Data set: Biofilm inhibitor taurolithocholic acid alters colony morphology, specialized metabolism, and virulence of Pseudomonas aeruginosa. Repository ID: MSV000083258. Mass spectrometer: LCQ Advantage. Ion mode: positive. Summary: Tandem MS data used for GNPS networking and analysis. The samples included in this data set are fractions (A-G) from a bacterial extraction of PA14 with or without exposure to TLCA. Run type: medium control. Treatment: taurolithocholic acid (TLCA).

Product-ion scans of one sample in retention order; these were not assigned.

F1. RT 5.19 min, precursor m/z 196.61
other peaks [0-10%]: [177.78, 164.64, 86.64, 168.91, 120.77, 180.09, 179.46, 160.75, 182.34, 166.52, 109.86, 110.95, 132.84]
main peaks [10-100%]: [181.43, 163.64, 178.66, 112.63, 196.83]

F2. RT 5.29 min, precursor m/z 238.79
other peaks [0-10%]: [236.91, 120.68, 206.89, 108.59, 121.59, 239.06, 196.70, 104.67, 207.50, 192.50, 147.79]
main peaks [10-100%]: [162.72, 220.94, 193.76]

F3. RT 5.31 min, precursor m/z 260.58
other peaks [0-10%]: [152.68, 112.83]
main peaks [10-100%]: [242.96, 241.89, 212.61, 231.86, 224.87, 228.51, 156.57, 89.93, 230.01]

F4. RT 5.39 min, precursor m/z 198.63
other peaks [0-10%]: [170.53, 126.68, 116.61, 133.93, 155.88]
main peaks [10-100%]: [180.46, 85.91, 198.33, 183.18, 179.72, 162.92, 152.72, 165.78, 140.69, 169.20, 181.76, 150.48, 166.72, 134.93, 109.62, 184.67, 113.87]

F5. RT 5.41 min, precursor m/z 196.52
other peaks [0-10%]: [138.72, 163.00, 160.84, 150.68, 182.59, 164.81, 136.98, 134.13]
main peaks [10-100%]: [163.62, 181.51, 180.61, 112.72, 178.69, 168.82, 177.96]

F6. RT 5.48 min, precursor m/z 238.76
other peaks [0-10%]: [120.68, 110.72, 220.72, 180.29, 142.61, 203.03, 210.68, 184.99, 164.12, 132.34, 191.69, 208.73, 123.02]
main peaks [10-100%]: [162.88, 238.55, 224.39]

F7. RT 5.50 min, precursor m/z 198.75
other peaks [0-10%]: [134.82, 152.57, 95.86, 85.53, 135.50, 181.93, 162.71]
main peaks [10-100%]: [180.70, 166.76, 198.95, 86.56, 184.55, 183.31, 179.90, 183.94, 100.23, 113.96]

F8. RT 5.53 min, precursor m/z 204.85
other peaks [0-10%]: [176.61, 97.85, 168.95, 129.60, 192.55, 177.65, 185.42]
main peaks [10-100%]: [186.67, 168.33, 187.72, 163.10, 144.07, 172.41, 204.98]

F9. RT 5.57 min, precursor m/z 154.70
other peaks [0-10%]: [99.02, 125.85, 54.92]
main peaks [10-100%]: [126.80, 108.69, 112.81, 135.60, 66.97, 94.84, 154.80, 92.89, 117.54, 136.58, 140.27, 122.77]

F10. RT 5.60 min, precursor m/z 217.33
other peaks [0-10%]: [184.76, 181.82, 136.64, 172.98, 188.20, 149.25]
main peaks [10-100%]: [198.68, 198.02, 199.72, 110.11, 110.75, 202.53, 191.89, 217.29, 124.61, 128.32, 154.75, 146.61, 156.70]

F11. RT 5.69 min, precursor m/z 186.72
other peaks [0-10%]: [130.64, 172.33, 171.34, 126.73, 154.16]
main peaks [10-100%]: [168.69, 150.75, 167.67, 153.47, 154.92, 186.73, 175.57, 136.70, 141.44, 133.96]

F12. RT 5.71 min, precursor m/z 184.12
other peaks [0-10%]: [138.71, 128.89, 112.67, 125.80, 104.88, 173.54, 153.79, 85.84, 98.79]
main peaks [10-100%]: [155.71, 154.73, 126.81, 113.59, 156.83, 166.06, 183.87]

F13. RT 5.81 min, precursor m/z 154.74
other peaks [0-10%]: [122.51, 110.69, 154.89, 140.40, 139.77]
main peaks [10-100%]: [126.71, 136.64, 112.80, 108.87, 94.57, 80.82, 66.69]

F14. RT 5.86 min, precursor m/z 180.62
other peaks [0-10%]: [138.66, 165.41, 105.74, 78.65, 151.91, 56.55, 84.48]
main peaks [10-100%]: [162.79, 148.62, 104.88, 122.73, 134.52, 180.91, 166.68, 152.75, 161.92]

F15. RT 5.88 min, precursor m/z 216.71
other peaks [0-10%]: [189.30, 170.39, 110.14, 174.91, 110.83, 136.74, 173.62]
main peaks [10-100%]: [198.67, 216.83, 197.85, 128.91, 202.45, 199.79, 173.02, 160.83, 188.42, 214.21, 140.44]

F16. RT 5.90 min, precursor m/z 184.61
other peaks [0-10%]: [138.70, 106.83, 148.96, 112.52, 100.93, 110.76, 170.51, 68.73, 123.67, 158.61, 98.98, 139.82]
main peaks [10-100%]: [155.65, 166.64, 154.63, 82.90, 184.58, 156.74, 128.76, 120.63]

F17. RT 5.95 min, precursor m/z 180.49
other peaks [0-10%]: [151.60, 180.09, 149.46, 117.44]
main peaks [10-100%]: [162.72, 166.44, 148.64, 122.52, 165.59, 104.84, 152.25, 120.76, 134.52]

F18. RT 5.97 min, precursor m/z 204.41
other peaks [0-10%]: [204.07, 126.54, 169.78, 138.58, 190.68, 179.48, 140.76]
main peaks [10-100%]: [187.83, 186.63, 168.73]

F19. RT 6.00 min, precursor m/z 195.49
other peaks [0-10%]: [60.82, 175.99, 181.59, 120.38, 147.49, 68.66, 148.36, 170.59, 69.73, 113.14]
main peaks [10-100%]: [176.90, 162.79, 132.83, 163.67, 180.09, 168.03, 166.85, 92.61, 88.65, 180.80]

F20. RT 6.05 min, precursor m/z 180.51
other peaks [0-10%]: [104.65, 180.84, 147.77, 82.77, 122.98, 159.80, 152.54, 164.10]
main peaks [10-100%]: [162.72, 105.87, 165.94, 148.57, 166.56]

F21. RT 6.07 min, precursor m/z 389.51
main peaks [10-100%]: [296.42, 374.15, 277.54, 148.92, 360.40]

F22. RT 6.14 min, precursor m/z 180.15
other peaks [0-10%]: [147.39, 149.19, 95.78, 137.82, 134.89, 105.46, 170.15]
main peaks [10-100%]: [162.56, 166.55, 179.88, 152.55, 122.65]

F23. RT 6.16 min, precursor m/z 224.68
other peaks [0-10%]: [85.73, 180.29, 152.56, 140.80, 108.97, 96.01, 195.77, 128.96, 148.62, 181.74, 207.55, 187.64, 193.04]
main peaks [10-100%]: [180.99, 206.89, 177.46, 72.77, 196.78, 167.86, 150.44, 178.98]

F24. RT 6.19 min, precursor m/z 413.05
other peaks [0-10%]: [297.67, 352.26, 228.86, 372.18, 317.20, 301.81, 383.16]
main peaks [10-100%]: [413.05, 300.86]

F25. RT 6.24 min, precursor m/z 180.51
other peaks [0-10%]: [142.80, 120.48, 160.74, 163.73, 138.82, 95.83, 149.30, 74.03, 151.95, 122.63]
main peaks [10-100%]: [148.58, 162.66, 166.09, 104.73, 169.40, 152.72, 164.74, 180.22]

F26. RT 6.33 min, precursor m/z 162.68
other peaks [0-10%]: [94.29, 116.59, 133.62, 131.52, 136.68, 134.51]
main peaks [10-100%]: [144.50, 106.81, 104.83, 147.38, 88.76, 148.55, 120.89, 86.53, 100.26]

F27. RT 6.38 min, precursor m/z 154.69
other peaks [0-10%]: [144.60, 122.57, 93.00]
main peaks [10-100%]: [126.73, 112.72, 136.76, 140.51, 94.86, 98.72, 100.59, 154.89, 107.88, 108.78, 85.44]

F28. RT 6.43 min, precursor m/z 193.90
other peaks [0-10%]: [134.70, 147.76, 166.83, 193.83, 175.78, 165.01, 136.77, 72.61, 116.51]
main peaks [10-100%]: [179.58, 161.66, 176.63, 174.50, 146.64]

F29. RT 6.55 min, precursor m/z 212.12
other peaks [0-10%]: [192.91, 85.72]
main peaks [10-100%]: [194.89, 183.96, 167.61, 150.69, 166.75, 194.10, 152.69, 84.53, 185.02, 165.90, 81.88]

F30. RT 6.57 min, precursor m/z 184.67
other peaks [0-10%]: [100.75, 113.99, 169.04, 128.86, 123.97, 151.50, 97.84, 127.69, 105.35, 153.75, 139.96]
main peaks [10-100%]: [155.72, 154.81, 166.77, 165.71, 156.60, 126.61, 138.53, 98.64, 56.72, 167.83, 182.85]
